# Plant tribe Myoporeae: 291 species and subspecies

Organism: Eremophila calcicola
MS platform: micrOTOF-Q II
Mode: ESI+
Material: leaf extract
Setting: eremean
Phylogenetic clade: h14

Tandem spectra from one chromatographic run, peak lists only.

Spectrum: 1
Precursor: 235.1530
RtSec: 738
peak_mz: [67.0518, 69.0310, 69.0684, 71.0530, 79.0518, 81.0708, 91.0533, 93.0678, 95.0856, 105.0685, 107.0832, 109.0645, 117.0732, 119.0826, 121.1114, 123.0501, 123.0795, 123.1159, 131.0852, 133.0674, 137.0599, 138.0624, 147.1122, 151.0741, 152.0800, 157.1054, 161.0926, 163.1088, 165.0938, 167.1160, 187.1210, 189.2152]
intensity: [47, 48, 131, 49, 50, 100, 49, 62, 142, 130, 114, 92, 51, 70, 40, 36, 130, 45, 65, 74, 879, 116, 37, 1000, 74, 37, 77, 35, 68, 45, 34, 39]

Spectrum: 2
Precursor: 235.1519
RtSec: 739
peak_mz: [67.0536, 69.0671, 81.0738, 91.0531, 93.0701, 95.0877, 105.0707, 106.0702, 109.0641, 119.0549, 119.0881, 121.0991, 123.0792, 133.0614, 133.0949, 137.0604, 138.0616, 138.0924, 147.0886, 151.0753, 152.0812, 157.1030, 159.0780, 173.1390]
intensity: [73, 88, 155, 57, 131, 238, 200, 55, 168, 52, 79, 98, 160, 86, 58, 1000, 110, 57, 47, 906, 88, 49, 47, 62]

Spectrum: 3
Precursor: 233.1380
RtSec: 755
peak_mz: [67.0527, 69.0357, 81.0714, 93.0682, 95.0858, 105.0695, 109.1001, 121.0655, 121.0976, 123.0452, 123.0785, 131.0825, 133.0663, 135.0860, 135.1172, 137.0620, 138.0626, 146.0716, 147.1154, 149.0581, 149.0960, 150.0712, 151.0752, 152.0835, 158.0670, 159.0788, 161.0952, 163.0766, 163.1101, 173.0955, 174.1077, 175.1102, 177.0912, 177.1286, 189.1410, 191.1048]
intensity: [147, 92, 125, 129, 133, 91, 113, 236, 117, 91, 105, 84, 103, 140, 82, 688, 99, 76, 81, 127, 322, 95, 1000, 180, 84, 74, 149, 198, 103, 99, 88, 78, 398, 220, 127, 358]

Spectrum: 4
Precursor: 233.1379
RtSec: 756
peak_mz: [69.0334, 69.0718, 81.0692, 93.0715, 95.0846, 105.0706, 107.0866, 109.0644, 121.0679, 123.0837, 124.0523, 131.0847, 133.0645, 135.0811, 137.0597, 145.0999, 147.1173, 149.0592, 149.0933, 150.0666, 151.0756, 152.0793, 155.0829, 157.1030, 161.0969, 162.0643, 163.0740, 164.0792, 173.0957, 175.1125, 177.0918, 187.1152, 187.1451, 188.1191, 189.1180, 191.1079]
intensity: [139, 84, 114, 115, 231, 202, 67, 161, 171, 111, 76, 116, 70, 98, 994, 77, 64, 116, 210, 84, 1000, 107, 66, 78, 101, 87, 147, 101, 218, 134, 539, 75, 75, 88, 69, 414]

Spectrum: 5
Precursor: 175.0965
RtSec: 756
peak_mz: [79.0535, 83.0441, 91.0554, 91.0833, 105.0402, 105.0702, 106.0770, 117.0691, 119.0485, 119.0855, 120.0859, 129.0762, 130.0822, 131.0845, 133.1015, 141.0732, 142.0780, 157.1015, 169.0705]
intensity: [80, 45, 260, 57, 46, 1000, 77, 150, 125, 750, 128, 41, 46, 76, 54, 132, 808, 118, 42]

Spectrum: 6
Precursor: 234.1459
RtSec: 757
peak_mz: [67.0532, 69.0326, 77.0388, 79.0630, 81.0701, 91.0578, 93.0704, 95.0859, 105.0702, 109.0666, 119.0849, 121.0647, 121.1038, 123.0440, 123.0794, 131.0818, 135.0812, 137.0605, 145.1044, 147.1098, 149.0584, 149.0970, 150.0634, 151.0745, 152.0832, 157.1021, 159.0760, 163.0757, 164.0844, 173.0941, 173.1295, 175.1076, 176.0785, 177.0895, 191.1046, 193.1401]
intensity: [83, 142, 73, 56, 131, 56, 69, 214, 128, 127, 165, 252, 104, 67, 179, 95, 148, 628, 90, 81, 104, 198, 59, 1000, 104, 51, 117, 135, 189, 161, 58, 61, 55, 475, 258, 54]

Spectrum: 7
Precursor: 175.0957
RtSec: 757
peak_mz: [77.0347, 79.0532, 91.0542, 92.0609, 93.0707, 103.0526, 104.0644, 105.0697, 106.0728, 115.0580, 117.0728, 119.0480, 119.0867, 120.0871, 121.0654, 128.0630, 129.0701, 130.0726, 133.0975, 141.0700, 142.0779, 143.0802, 155.0907, 157.1000, 158.1046, 169.0826]
intensity: [37, 62, 167, 22, 36, 97, 28, 1000, 120, 40, 60, 146, 483, 55, 25, 22, 65, 26, 43, 106, 542, 45, 39, 151, 26, 25]

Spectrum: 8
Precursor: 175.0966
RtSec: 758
peak_mz: [65.0388, 79.0529, 91.0539, 92.0662, 103.0548, 105.0702, 106.0745, 115.0542, 116.0589, 117.0699, 119.0517, 119.0857, 120.0517, 120.0865, 129.0717, 131.0845, 141.0694, 142.0782, 143.0814, 144.0784, 155.0800, 157.1002, 158.1046, 161.0578]
intensity: [24, 74, 136, 19, 34, 1000, 88, 35, 20, 87, 56, 519, 22, 65, 87, 21, 49, 510, 65, 21, 22, 178, 25, 18]

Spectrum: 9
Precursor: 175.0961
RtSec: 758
peak_mz: [65.0373, 77.0368, 79.0530, 83.0622, 91.0551, 92.0591, 93.0712, 103.0536, 104.0597, 105.0703, 106.0728, 115.0520, 117.0712, 119.0495, 119.0851, 120.0583, 120.0885, 128.0596, 129.0706, 131.0868, 133.1008, 141.0704, 142.0770, 143.0810, 145.0641, 155.1120, 157.1023, 157.2040, 158.0807]
intensity: [12, 58, 50, 16, 115, 12, 35, 60, 21, 1000, 60, 48, 56, 104, 429, 12, 58, 30, 51, 26, 27, 70, 434, 45, 26, 12, 145, 13, 27]

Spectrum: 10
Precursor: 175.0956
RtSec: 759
peak_mz: [77.0399, 79.0536, 83.0490, 91.0530, 92.0577, 93.0704, 95.0481, 103.0519, 105.0696, 106.0732, 115.0562, 117.0712, 117.1234, 119.0505, 119.0849, 120.0894, 121.0725, 128.0612, 129.0736, 131.0874, 132.0888, 133.0982, 141.0688, 142.0773, 143.0816, 145.0604, 145.0974, 155.0836, 157.1016, 158.0678, 172.1505]
intensity: [38, 55, 31, 182, 14, 14, 25, 79, 1000, 83, 15, 48, 16, 82, 568, 56, 17, 28, 38, 22, 17, 14, 99, 472, 57, 28, 19, 18, 123, 14, 12]

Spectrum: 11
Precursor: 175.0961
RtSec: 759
peak_mz: [77.0399, 78.0475, 79.0539, 83.0520, 91.0534, 95.0508, 103.0549, 104.0589, 105.0703, 105.1441, 106.0724, 109.0628, 115.0531, 116.0628, 117.0686, 117.1283, 119.0487, 119.0856, 120.0895, 129.0717, 131.0500, 131.0814, 133.1023, 141.0679, 142.0787, 143.0859, 145.0998, 155.0805, 157.0993, 158.1028, 159.0745, 160.0913, 169.0846]
intensity: [34, 16, 63, 21, 179, 15, 47, 24, 1000, 13, 82, 16, 34, 16, 91, 14, 109, 527, 60, 66, 16, 15, 22, 100, 612, 53, 20, 14, 138, 25, 19, 16, 14]

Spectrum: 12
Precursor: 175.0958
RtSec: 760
peak_mz: [77.0368, 78.0453, 79.0537, 91.0546, 93.0721, 103.0573, 105.0700, 106.0722, 115.0567, 117.0706, 119.0507, 119.0862, 120.0882, 128.0581, 129.0695, 130.0780, 131.0846, 133.1001, 141.0701, 142.0782, 143.0838, 145.0606, 146.0990, 157.1004, 158.1084, 159.0841, 169.0758]
intensity: [29, 13, 35, 148, 23, 37, 1000, 64, 27, 59, 113, 464, 53, 30, 46, 15, 15, 19, 86, 450, 31, 21, 12, 209, 15, 21, 19]

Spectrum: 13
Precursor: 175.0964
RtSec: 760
peak_mz: [77.0362, 78.0481, 79.0535, 81.0801, 83.0656, 89.0343, 91.0544, 92.0565, 93.0708, 103.0560, 104.0618, 105.0695, 106.0749, 115.0551, 117.0666, 119.0498, 119.0848, 120.0890, 128.0630, 129.0688, 131.0821, 141.0700, 142.0780, 143.0819, 145.0628, 146.1131, 155.0859, 157.1001, 158.1021]
intensity: [37, 15, 64, 16, 16, 19, 180, 27, 16, 51, 28, 1000, 81, 33, 79, 114, 503, 51, 16, 53, 21, 90, 517, 72, 15, 17, 18, 165, 24]

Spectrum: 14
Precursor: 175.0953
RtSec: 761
peak_mz: [65.0384, 77.0391, 79.0526, 91.0559, 103.0544, 104.0732, 105.0699, 106.0736, 115.0539, 117.0668, 119.0509, 119.0862, 120.0873, 128.0659, 129.0680, 131.0846, 133.1011, 141.0699, 142.0781, 143.0806, 157.1017, 158.1017]
intensity: [18, 34, 57, 170, 29, 22, 1000, 56, 45, 68, 88, 441, 54, 24, 61, 34, 29, 73, 513, 29, 153, 25]

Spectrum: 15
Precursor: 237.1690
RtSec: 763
peak_mz: [67.0549, 69.0705, 71.0489, 72.0531, 79.0537, 81.0699, 82.0722, 89.0594, 91.0546, 93.0694, 95.0849, 97.0629, 105.0706, 107.0846, 109.0645, 109.1024, 110.1014, 119.0841, 121.0985, 123.1188, 125.0942, 127.1131, 129.0649, 133.1032, 135.0828, 135.1228, 144.0928, 145.1044, 147.1154, 148.1208, 149.1321, 150.1354, 151.1142, 159.1160, 161.1302, 202.1593]
intensity: [135, 92, 1000, 66, 148, 322, 64, 471, 138, 655, 173, 235, 330, 382, 153, 450, 67, 260, 240, 109, 92, 333, 48, 197, 61, 142, 67, 104, 547, 81, 363, 47, 199, 102, 68, 61]

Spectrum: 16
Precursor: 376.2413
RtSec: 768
peak_mz: [209.1301, 256.1541, 265.1939, 275.1736, 292.2015, 293.1954, 302.1837, 303.1935]
intensity: [431, 470, 284, 211, 844, 560, 1000, 314]

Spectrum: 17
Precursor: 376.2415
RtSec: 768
peak_mz: [209.1267, 218.1255, 256.1595, 292.2057, 293.1838, 294.1867, 302.1852, 303.1846, 343.2128, 358.2375, 359.2491]
intensity: [523, 115, 162, 642, 504, 148, 1000, 142, 108, 269, 104]

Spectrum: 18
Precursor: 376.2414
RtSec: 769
peak_mz: [125.0734, 133.8745, 209.1275, 210.1180, 218.1288, 219.1136, 219.1510, 220.1250, 256.1575, 275.1769, 292.2004, 293.1846, 294.1877, 301.0681, 302.1847, 303.1837, 358.2559, 360.3244]
intensity: [60, 70, 486, 71, 72, 118, 61, 56, 97, 183, 800, 619, 122, 58, 1000, 173, 230, 63]

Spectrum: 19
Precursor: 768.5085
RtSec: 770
peak_mz: [376.2614, 376.4048, 377.2618, 378.2625, 393.2874, 394.2870, 404.7486]
intensity: [1000, 33, 201, 37, 552, 195, 42]

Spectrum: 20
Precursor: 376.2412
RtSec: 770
peak_mz: [124.1007, 126.0542, 209.1290, 210.1292, 218.1368, 275.1732, 292.2003, 292.2889, 293.1895, 294.1892, 302.1847, 303.1909, 358.2494, 359.2567]
intensity: [43, 53, 305, 53, 105, 107, 609, 59, 636, 75, 1000, 226, 113, 59]

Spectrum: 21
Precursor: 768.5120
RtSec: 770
peak_mz: [159.1196, 376.2578, 377.2587, 378.2753, 393.2848, 394.2859, 395.2772]
intensity: [20, 1000, 187, 38, 546, 211, 38]

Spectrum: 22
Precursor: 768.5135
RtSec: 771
peak_mz: [376.2582, 377.2653, 393.2860, 394.2894, 395.2910]
intensity: [1000, 207, 703, 237, 19]

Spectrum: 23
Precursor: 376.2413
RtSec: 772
peak_mz: [57.0681, 191.1221, 208.1485, 209.1289, 210.1145, 218.1279, 219.1247, 275.1775, 276.1765, 292.2006, 293.1892, 294.1942, 302.1836, 303.1864, 303.2380, 358.2510, 359.2422]
intensity: [43, 50, 42, 366, 61, 109, 38, 134, 36, 544, 568, 93, 1000, 190, 37, 151, 65]

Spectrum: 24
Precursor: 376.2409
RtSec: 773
peak_mz: [125.0693, 208.1436, 209.1283, 210.1167, 218.1322, 219.1120, 275.1758, 292.2024, 293.1922, 294.1854, 302.1854, 303.1897, 358.2528]
intensity: [48, 65, 347, 69, 95, 55, 179, 790, 613, 89, 1000, 181, 137]

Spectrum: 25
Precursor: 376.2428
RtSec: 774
peak_mz: [125.0657, 208.1428, 209.1278, 210.1295, 218.1322, 248.1043, 275.1753, 292.2023, 293.1900, 294.1850, 302.1865, 303.1829, 358.2488, 359.2540]
intensity: [56, 74, 344, 72, 128, 51, 147, 886, 592, 149, 1000, 164, 130, 46]

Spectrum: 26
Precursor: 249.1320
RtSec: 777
peak_mz: [69.0341, 69.0688, 71.0491, 79.0538, 81.0707, 83.0503, 83.0844, 91.0523, 93.0719, 107.0860, 109.0653, 117.0690, 121.0644, 123.0449, 135.0813, 136.0872, 137.0599, 138.0632, 145.0988, 149.0961, 151.0379, 151.0745, 153.0527, 159.0814, 161.0598, 161.0934, 163.0746, 164.0847, 171.0794, 174.0682, 175.0754, 176.0760, 177.0896, 189.0924, 202.1053, 231.1313]
intensity: [70, 108, 188, 72, 138, 179, 76, 177, 77, 298, 69, 153, 159, 119, 794, 80, 955, 78, 70, 79, 205, 165, 113, 76, 135, 130, 1000, 114, 96, 70, 334, 172, 187, 171, 104, 113]

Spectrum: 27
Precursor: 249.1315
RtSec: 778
peak_mz: [69.0688, 71.0475, 79.0520, 81.0694, 83.0481, 83.0824, 91.0529, 95.0870, 107.0858, 121.0654, 133.0615, 135.0794, 137.0585, 138.0648, 147.0837, 149.0995, 150.0994, 151.0442, 151.0764, 152.0784, 153.0552, 161.0606, 161.0951, 162.0679, 163.0766, 164.0783, 173.0912, 174.0662, 175.0761, 176.0830, 177.0924, 188.0820, 189.0934, 202.0909, 231.1374, 231.1736]
intensity: [73, 163, 98, 100, 152, 84, 181, 114, 358, 178, 82, 796, 1000, 99, 146, 86, 109, 144, 259, 80, 89, 114, 142, 109, 909, 83, 92, 107, 619, 97, 348, 114, 272, 116, 234, 76]

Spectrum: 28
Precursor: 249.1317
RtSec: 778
peak_mz: [67.0545, 69.0687, 71.0501, 79.0546, 81.0722, 83.0479, 83.0850, 91.0537, 105.0694, 107.0871, 117.0683, 121.0644, 123.0504, 135.0804, 137.0597, 138.0636, 143.0839, 145.0730, 145.1037, 147.0786, 149.0952, 151.0411, 151.0726, 152.0761, 159.0791, 161.0642, 161.0928, 163.0753, 164.0787, 172.0835, 175.0746, 176.0801, 177.0885, 188.0788, 189.0903, 231.1352]
intensity: [72, 92, 108, 126, 69, 87, 87, 184, 103, 292, 140, 82, 98, 1000, 960, 109, 85, 85, 81, 93, 140, 140, 223, 120, 126, 178, 139, 787, 66, 69, 393, 66, 244, 101, 182, 143]

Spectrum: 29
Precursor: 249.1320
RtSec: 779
peak_mz: [67.0556, 69.0740, 71.0484, 81.0706, 83.0493, 83.0840, 91.0545, 95.0854, 105.0696, 107.0471, 107.0840, 117.0679, 121.0668, 125.0978, 128.0557, 135.0808, 137.0601, 138.0632, 147.0795, 149.0981, 151.0391, 151.0779, 153.0502, 159.0849, 160.0861, 161.0600, 161.0966, 163.0762, 164.0815, 174.0638, 175.0740, 176.0781, 177.0920, 188.0796, 189.0891, 231.1340]
intensity: [62, 95, 159, 111, 190, 100, 169, 93, 92, 74, 369, 134, 79, 118, 73, 773, 1000, 84, 90, 121, 111, 119, 81, 65, 68, 126, 200, 773, 131, 69, 461, 117, 330, 105, 292, 140]

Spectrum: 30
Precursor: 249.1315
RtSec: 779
peak_mz: [69.0694, 81.0651, 83.0468, 91.0520, 105.0689, 107.0502, 107.0866, 117.0672, 121.0652, 123.0415, 125.0955, 135.0793, 136.0832, 137.0585, 138.0633, 145.0676, 147.0812, 149.0560, 149.0947, 151.0444, 151.0742, 159.0793, 161.0605, 161.0972, 163.0751, 164.0798, 174.0689, 175.0747, 176.0827, 177.0879, 187.1138, 188.0856, 189.0904, 190.0958, 205.1162, 231.1418]
intensity: [86, 70, 99, 128, 110, 82, 319, 110, 119, 87, 84, 1000, 142, 799, 105, 75, 97, 118, 117, 88, 225, 146, 158, 143, 578, 88, 132, 357, 140, 287, 74, 154, 259, 90, 96, 128]

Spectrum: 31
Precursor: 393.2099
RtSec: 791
peak_mz: [95.0462, 113.0883, 133.0986, 141.0500, 176.1734, 191.1421, 201.1273, 203.1770, 219.1366, 297.1642, 376.2567, 376.3864, 377.2603, 378.2890]
intensity: [83, 56, 107, 50, 59, 92, 119, 54, 150, 130, 1000, 68, 269, 91]

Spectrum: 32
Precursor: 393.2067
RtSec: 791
peak_mz: [67.0554, 83.0487, 95.0489, 119.0830, 133.1024, 141.0680, 183.0391, 191.1479, 192.1355, 192.1661, 201.1243, 209.1513, 219.1369, 233.1848, 237.1490, 251.1488, 255.1505, 269.1839, 297.1709, 302.1898, 315.1902, 376.2630, 376.4174, 377.2599]
intensity: [56, 52, 141, 84, 118, 60, 59, 255, 69, 55, 189, 88, 190, 52, 82, 63, 51, 54, 193, 81, 82, 1000, 64, 409]

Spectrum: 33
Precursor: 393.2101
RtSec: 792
peak_mz: [83.0500, 95.0497, 113.0995, 119.0865, 120.0843, 133.1015, 135.0780, 165.0901, 173.1278, 175.1460, 177.0805, 191.1501, 192.1555, 193.1632, 201.1276, 202.1310, 209.1508, 219.1445, 237.1517, 251.1661, 251.2017, 255.1667, 265.1626, 289.1581, 292.1913, 297.1697, 298.1780, 302.1924, 315.1913, 375.2223, 376.2603, 377.2582, 378.2663, 389.3478]
intensity: [56, 248, 68, 94, 74, 184, 53, 64, 135, 201, 59, 202, 103, 51, 340, 63, 90, 197, 55, 146, 64, 145, 53, 60, 50, 425, 66, 52, 89, 55, 1000, 298, 60, 56]

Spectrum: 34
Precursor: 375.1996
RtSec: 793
peak_mz: [65.0396, 67.0549, 83.0486, 95.0489, 96.0510, 113.0956, 119.0873, 133.1035, 159.1141, 171.1008, 173.1343, 174.1577, 175.1477, 177.1206, 185.0884, 191.1450, 201.1292, 202.1251, 203.1476, 209.1264, 215.1046, 218.1259, 229.1252, 231.1398, 233.1486, 241.1961, 251.1779, 274.1831, 287.1971, 292.2036, 293.1927, 297.1889, 302.1903, 315.1937, 316.2135, 333.1985]
intensity: [88, 212, 538, 1000, 76, 190, 72, 92, 56, 62, 69, 50, 202, 79, 52, 111, 309, 64, 55, 70, 52, 64, 57, 98, 67, 54, 72, 52, 77, 56, 64, 127, 113, 353, 86, 67]

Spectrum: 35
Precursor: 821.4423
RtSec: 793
peak_mz: [95.0849, 113.0947, 119.0880, 175.1473, 201.1297, 203.1397, 205.1571, 231.1652, 233.1463, 245.1464, 249.1346, 251.1569, 255.1578, 265.1394, 279.1747, 297.1718, 298.1828, 305.2066, 305.2440, 309.1689, 315.1898, 316.1950, 333.2086, 334.1969, 357.2038, 357.2873, 358.2150, 375.2163, 376.2138, 376.3296, 376.4045, 385.1232, 393.2285, 394.2195, 411.2268, 504.6590]
intensity: [48, 212, 42, 166, 183, 63, 98, 42, 47, 47, 40, 45, 69, 47, 43, 399, 101, 45, 61, 186, 311, 113, 247, 81, 233, 45, 60, 1000, 268, 43, 44, 41, 495, 162, 89, 44]

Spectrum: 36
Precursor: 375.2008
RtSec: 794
peak_mz: [67.0534, 83.0492, 84.0528, 95.0489, 95.0840, 111.0399, 113.0972, 119.0843, 121.1035, 133.1015, 135.1179, 149.0961, 157.1065, 159.0757, 173.1319, 174.1376, 175.1107, 175.1492, 177.1306, 189.1263, 191.1444, 201.1270, 202.1294, 227.1085, 229.1156, 269.1835, 269.2199, 271.1747, 285.1808, 287.1961, 292.2066, 297.1764, 302.1808, 315.1947, 316.1965, 333.1989]
intensity: [158, 537, 44, 1000, 133, 66, 86, 60, 46, 100, 47, 58, 42, 47, 65, 57, 52, 68, 45, 47, 151, 498, 97, 48, 55, 71, 48, 43, 48, 43, 78, 108, 55, 280, 71, 67]

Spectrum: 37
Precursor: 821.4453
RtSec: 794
peak_mz: [113.0981, 141.0543, 175.1483, 193.0845, 201.1228, 203.1597, 205.1568, 219.1356, 233.1642, 237.1483, 238.2133, 251.1629, 255.1577, 265.1415, 269.1843, 281.1791, 287.2067, 297.1798, 298.1762, 309.1664, 310.1772, 315.1904, 316.2099, 323.1891, 333.2055, 334.2072, 347.2424, 357.1987, 375.2192, 375.3583, 376.2198, 377.2224, 393.2296, 394.2291, 395.2358, 411.2442]
intensity: [177, 29, 95, 29, 134, 33, 72, 37, 41, 49, 34, 33, 50, 29, 27, 51, 43, 377, 92, 218, 47, 207, 52, 76, 181, 66, 33, 157, 1000, 33, 216, 42, 484, 132, 31, 55]

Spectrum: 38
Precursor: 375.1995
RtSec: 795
peak_mz: [67.0555, 83.0491, 95.0500, 95.0888, 113.0956, 119.0499, 119.0858, 123.0443, 133.1006, 135.0800, 135.1171, 147.0774, 173.0902, 173.1308, 175.1477, 177.1245, 187.1071, 191.1423, 192.1516, 193.1601, 199.1057, 201.1307, 202.1236, 209.1277, 233.1538, 242.2127, 269.1889, 279.1657, 285.1942, 287.2034, 292.2074, 293.1880, 297.1839, 315.1964, 316.1974, 333.2045]
intensity: [117, 530, 1000, 47, 123, 53, 49, 47, 75, 57, 47, 42, 45, 120, 96, 62, 52, 175, 72, 44, 41, 542, 63, 40, 60, 42, 118, 47, 55, 45, 55, 42, 79, 324, 97, 41]

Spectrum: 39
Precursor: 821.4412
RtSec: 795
peak_mz: [95.0487, 113.0951, 175.1474, 201.1302, 202.1186, 203.1429, 205.1581, 219.1284, 221.1621, 231.1336, 233.1973, 237.1541, 245.1544, 255.1539, 281.1728, 287.2091, 297.1748, 298.1789, 305.2161, 309.1710, 310.1707, 315.1935, 316.1933, 323.1783, 333.2039, 334.2072, 357.2075, 358.2054, 375.2196, 375.3389, 376.2224, 377.2161, 393.2281, 394.2282, 395.2534, 411.2345]
intensity: [33, 260, 87, 100, 48, 64, 98, 32, 36, 49, 29, 47, 30, 38, 38, 32, 371, 130, 53, 233, 78, 188, 95, 71, 224, 57, 196, 66, 1000, 42, 229, 94, 413, 146, 33, 65]

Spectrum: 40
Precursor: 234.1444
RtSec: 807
peak_mz: [69.0681, 81.0721, 93.0692, 95.0860, 105.0681, 106.0730, 107.0846, 109.0678, 109.1044, 117.0671, 119.0856, 121.0642, 121.0995, 123.0494, 123.0801, 131.0860, 135.0813, 135.1132, 137.0608, 145.1031, 149.0626, 149.0934, 151.0748, 152.0784, 161.0587, 161.0988, 162.0614, 162.0859, 163.0758, 163.1116, 164.0827, 173.0911, 176.0909, 177.0884, 191.1066, 192.1123]
intensity: [81, 182, 122, 164, 194, 104, 84, 102, 87, 90, 131, 445, 102, 83, 143, 132, 193, 110, 898, 244, 148, 251, 946, 157, 99, 132, 93, 88, 289, 518, 323, 234, 158, 826, 1000, 103]
